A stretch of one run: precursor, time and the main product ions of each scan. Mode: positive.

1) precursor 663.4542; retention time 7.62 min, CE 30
(57.0706; 3)
(327.0781; 1)
(383.1407; 9)
(439.2036; 46)
(495.2662; 100)
(551.3289; 13)

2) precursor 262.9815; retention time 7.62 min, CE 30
(104.9928; 100)
(146.0190; 1)
(180.9787; 1)

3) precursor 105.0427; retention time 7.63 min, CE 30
(51.3575; 73)
(52.2409; 77)
(56.4103; 82)
(58.7471; 100)
(60.0815; 80)
(60.8339; 89)
(61.0847; 97)
(63.6851; 80)
(73.7039; 86)
(101.6735; 90)

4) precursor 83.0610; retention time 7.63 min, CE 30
(55.0550; 1)
(56.0503; 4)
(60.9624; 1)
(65.0685; 1)
(73.0463; 1)
(83.0610; 100)

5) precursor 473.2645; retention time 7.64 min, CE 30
(59.0612; 100)

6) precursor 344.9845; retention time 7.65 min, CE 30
(85.0290; 3)
(104.9928; 100)
(146.0189; 1)
(180.9784; 4)
(198.9892; 1)
(222.0046; 1)
(262.9815; 16)

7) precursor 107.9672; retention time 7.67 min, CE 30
(55.9277; 88)
(74.0170; 86)
(75.9908; 97)
(81.0452; 100)
(85.8883; 96)
(89.1074; 92)

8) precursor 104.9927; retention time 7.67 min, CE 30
(59.9952; 56)
(61.0848; 100)
(85.8771; 56)

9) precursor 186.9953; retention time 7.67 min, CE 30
(104.9928; 100)

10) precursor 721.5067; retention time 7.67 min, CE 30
(59.0612; 100)

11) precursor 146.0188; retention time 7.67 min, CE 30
(51.0395; 47)
(52.0275; 48)
(58.0225; 42)
(87.0447; 100)
(97.8611; 48)

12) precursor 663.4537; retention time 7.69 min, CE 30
(57.0706; 2)
(383.1406; 9)
(439.2034; 45)
(495.2661; 100)
(551.3286; 14)

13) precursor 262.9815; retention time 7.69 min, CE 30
(104.9928; 100)
(180.9783; 1)

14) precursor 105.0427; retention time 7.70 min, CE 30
(52.9621; 67)
(60.0816; 100)
(61.0849; 65)
(85.8900; 71)

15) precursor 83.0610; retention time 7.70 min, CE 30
(55.0550; 1)
(56.0502; 3)
(76.0444; 1)
(80.8948; 1)
(83.0610; 100)

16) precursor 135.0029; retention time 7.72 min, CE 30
(53.0456; 10)
(56.9555; 10)
(62.9823; 13)
(84.0947; 11)
(87.1004; 56)
(89.9141; 10)
(135.0029; 100)

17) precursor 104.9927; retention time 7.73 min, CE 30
(50.1807; 77)
(53.7236; 79)
(61.0847; 100)
(70.2374; 86)
(86.5661; 73)
(90.1618; 94)
(97.1907; 89)
(97.3855; 85)

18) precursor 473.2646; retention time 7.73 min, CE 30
(59.0612; 100)

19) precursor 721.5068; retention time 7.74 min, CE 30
(59.0612; 100)

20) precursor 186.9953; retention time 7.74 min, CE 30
(104.9928; 100)

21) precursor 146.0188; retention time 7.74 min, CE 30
(87.0445; 100)
(92.8801; 88)

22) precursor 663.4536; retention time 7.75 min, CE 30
(57.0706; 3)
(327.0778; 1)
(383.1407; 10)
(439.2035; 46)
(495.2662; 100)
(551.3287; 13)

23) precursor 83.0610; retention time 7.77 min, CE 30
(55.0299; 1)
(56.0502; 4)
(83.0610; 100)

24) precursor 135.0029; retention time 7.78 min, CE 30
(62.9825; 11)
(87.1004; 21)
(91.0885; 12)
(135.0029; 100)

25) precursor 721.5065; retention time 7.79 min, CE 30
(59.0612; 100)

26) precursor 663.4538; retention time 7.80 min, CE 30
(57.0706; 3)
(327.0781; 1)
(383.1407; 10)
(439.2034; 47)
(495.2661; 100)
(551.3286; 13)

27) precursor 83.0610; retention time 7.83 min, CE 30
(56.0502; 4)
(83.0610; 100)

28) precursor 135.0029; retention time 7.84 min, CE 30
(51.4427; 18)
(54.5276; 17)
(60.8952; 18)
(63.3731; 18)
(77.6895; 18)
(90.2457; 21)
(97.1900; 18)
(131.0240; 20)
(135.0028; 100)

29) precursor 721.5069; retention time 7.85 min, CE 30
(59.0612; 100)

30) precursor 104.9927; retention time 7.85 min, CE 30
(60.0815; 95)
(61.0848; 100)
(64.0628; 30)

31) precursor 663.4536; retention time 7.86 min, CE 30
(57.0706; 3)
(327.0780; 1)
(383.1405; 11)
(439.2033; 47)
(495.2660; 100)
(551.3284; 12)

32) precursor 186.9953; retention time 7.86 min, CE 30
(104.9928; 100)
(146.0188; 1)

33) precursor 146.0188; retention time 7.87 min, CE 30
(58.0658; 100)
(85.0584; 30)
(104.0710; 79)

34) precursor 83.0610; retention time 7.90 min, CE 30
(55.0297; 1)
(56.0502; 6)
(74.0722; 1)
(83.0610; 100)

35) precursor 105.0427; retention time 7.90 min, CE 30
(60.0814; 67)
(61.0848; 100)
(85.0516; 33)
(85.9028; 34)

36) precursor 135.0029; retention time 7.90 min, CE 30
(87.1002; 52)
(135.0028; 100)

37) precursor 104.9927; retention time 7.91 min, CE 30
(59.1148; 41)
(60.0815; 65)
(61.0848; 100)
(71.2073; 45)
(73.1459; 41)

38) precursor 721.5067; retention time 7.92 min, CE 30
(59.0612; 100)

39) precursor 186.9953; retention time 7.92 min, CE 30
(104.9928; 100)

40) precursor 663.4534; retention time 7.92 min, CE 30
(57.0706; 3)
(383.1407; 9)
(439.2035; 47)
(495.2662; 100)
(551.3287; 13)

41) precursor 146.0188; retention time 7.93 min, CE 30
(51.9713; 69)
(54.9144; 66)
(56.9913; 59)
(58.0658; 100)
(104.0709; 75)

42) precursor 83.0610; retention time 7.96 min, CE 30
(55.0299; 1)
(56.0502; 4)
(83.0610; 100)

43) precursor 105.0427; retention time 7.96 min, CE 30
(60.0815; 59)
(61.0848; 100)
(77.0542; 35)
(92.0775; 33)
(93.9710; 34)

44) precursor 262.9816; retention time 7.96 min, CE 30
(98.9193; 1)
(104.9928; 100)
(116.0710; 4)
(120.0811; 3)
(180.9783; 1)

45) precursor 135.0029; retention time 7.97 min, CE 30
(86.0970; 29)
(87.1003; 100)
(129.9401; 14)
(135.0027; 33)

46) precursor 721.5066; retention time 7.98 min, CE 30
(59.0612; 100)
(184.0732; 1)

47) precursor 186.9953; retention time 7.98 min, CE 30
(104.9928; 100)

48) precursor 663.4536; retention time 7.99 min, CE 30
(57.0706; 3)
(327.0781; 1)
(383.1406; 10)
(439.2034; 46)
(495.2661; 100)
(551.3287; 13)

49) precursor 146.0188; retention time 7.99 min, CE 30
(50.0404; 88)
(53.0107; 92)
(53.0236; 100)
(66.9607; 83)

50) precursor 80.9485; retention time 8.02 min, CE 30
(53.0393; 3)
(54.0346; 13)
(79.0548; 2)
(80.9485; 100)

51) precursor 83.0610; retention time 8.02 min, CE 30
(56.0502; 4)
(83.0610; 100)

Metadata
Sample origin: Mus musculus
Mass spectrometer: Thermo Q Exactive HF-X Orbitrap
This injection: genotype: wild type; treatment: fed (control); extract: acetonitrile/methanol/water 4/4/2; material: Liver; method: HILIC positive mode; chromatography: HILIC; Merck ZIC-HILIC (2.1x100 mm, 3.5 μm)
Data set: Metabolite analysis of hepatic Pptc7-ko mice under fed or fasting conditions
